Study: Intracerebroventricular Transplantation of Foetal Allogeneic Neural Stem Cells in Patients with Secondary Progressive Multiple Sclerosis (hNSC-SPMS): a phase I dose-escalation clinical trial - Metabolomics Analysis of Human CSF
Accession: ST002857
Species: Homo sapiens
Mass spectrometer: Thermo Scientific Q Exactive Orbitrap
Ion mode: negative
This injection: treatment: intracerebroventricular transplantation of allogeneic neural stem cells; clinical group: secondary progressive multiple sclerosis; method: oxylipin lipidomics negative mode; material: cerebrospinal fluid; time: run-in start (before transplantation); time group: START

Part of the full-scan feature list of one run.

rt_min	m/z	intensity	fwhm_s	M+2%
5.03	432.0330	2.2e4	4	-
5.03	647.1101	3.2e5	2	64
5.03	240.0637	1.0e5	10	-
5.03	307.0473	5.8e4	2	-
5.03	653.4065	5.7e4	2	-
5.03	674.1290	4.2e4	2	51
5.03	233.0280	2.9e4	2	-
5.03	429.2860	2.8e4	3	-
5.03	291.0161	2.7e4	2	-
5.03	316.0749	2.4e4	8	-
5.03	611.1331	2.3e4	2	-
5.03	159.0085	2.2e4	4	-
5.04	509.1006	1.2e5	4	-
5.04	613.0752	7.8e4	3	45
5.04	356.1869	2.6e4	2	-
5.04	701.1664	2.6e4	2	-
5.04	393.1049	2.3e4	10	-
5.05	593.4541	5.9e4	4	-
5.05	523.0623	2.8e5	3	31
5.05	569.0677	1.3e5	3	34
5.05	559.0390	6.6e4	2	58
5.05	433.0118	5.7e4	5	-
5.05	451.0228	2.6e4	2	-
5.06	375.0248	6.3e4	11	-
5.06	342.2650	3.0e4	2	-
5.07	664.4202	1.1e5	3	-
5.07	483.0410	2.0e5	3	57
5.07	507.0305	6.9e4	6	-
5.07	553.0361	2.5e4	3	-
5.08	537.0960	7.6e4	3	-
5.08	216.1237	2.8e4	23	-
5.08	551.1117	2.3e4	3	-
5.08	502.3754	3.8e4	2	-
5.09	597.0812	1.0e5	3	-
5.09	531.3176	8.9e4	3	-
5.09	700.0772	7.4e4	5	-
5.10	643.0579	4.2e4	3	-
5.10	624.1075	2.5e4	3	-
5.10	671.1002	2.1e5	2	45
5.10	507.0020	1.5e5	3	-
5.10	418.9590	1.2e5	3	-
5.10	731.0669	1.0e5	3	-
5.10	732.0677	8.1e4	2	36
5.10	564.3443	7.6e4	2	-
5.10	701.0750	7.5e4	4	-
5.10	581.0472	6.6e4	2	-
5.10	419.9589	5.7e4	3	-
5.10	527.0210	4.8e4	3	34
5.10	478.2940	4.1e4	3	-
5.10	389.0584	3.7e4	2	-
5.10	317.0186	3.6e4	2	-
5.10	227.1651	3.1e4	23	-
5.10	537.0776	3.0e4	2	-
5.10	675.0697	2.6e4	3	-
5.10	320.9771	2.4e4	2	-
5.10	616.1104	2.3e4	2	-
5.10	471.0257	2.3e4	2	-
5.10	579.0008	2.0e4	2	-
5.11	509.0113	3.1e5	2	33
5.11	453.0367	3.1e5	3	-
5.11	539.0936	2.5e5	3	28
5.11	347.0113	2.4e5	3	13
5.11	232.9244	2.3e5	3	-
5.11	645.0662	2.2e5	3	37
5.11	602.0892	1.9e5	4	31
5.11	350.9699	1.6e5	3	10
5.11	274.9718	1.4e5	3	-
5.11	667.0487	1.2e5	3	35
5.11	699.0766	1.2e5	4	-
5.11	653.0865	1.2e5	4	28
5.11	305.9636	9.9e4	3	-
5.11	491.0904	9.2e4	3	-
5.11	393.0168	7.8e4	3	-
5.11	306.9610	7.6e4	3	-
5.11	627.1093	7.4e4	4	-
5.11	643.1414	7.2e4	4	40
5.11	641.0170	4.8e4	3	67
5.11	589.0701	4.4e4	3	-
5.11	539.0122	3.8e4	3	-
5.11	233.9240	3.6e4	2	-
5.11	563.0358	2.9e4	2	-
5.11	234.9213	2.4e4	3	-
5.11	490.9992	2.4e4	4	-
5.11	278.9303	2.3e4	2	-
5.11	639.1273	2.3e4	5	-
5.11	635.0374	2.6e5	3	69
5.11	112.9843	2.5e5	3	-
5.11	465.0561	1.5e5	3	61
5.11	561.0573	6.8e4	3	-
5.11	698.2866	5.2e4	2	-
5.11	691.3986	4.7e4	3	-
5.11	448.0450	3.8e4	2	-
5.11	351.2212	3.6e4	3	-
5.11	533.0052	3.5e4	3	-
5.11	420.9560	3.3e4	2	-
5.11	615.1103	3.0e4	3	-
5.11	638.1265	3.0e4	4	-
5.11	275.9711	2.5e4	3	-
5.11	342.9595	2.5e4	3	-
5.11	662.0561	2.4e4	3	-
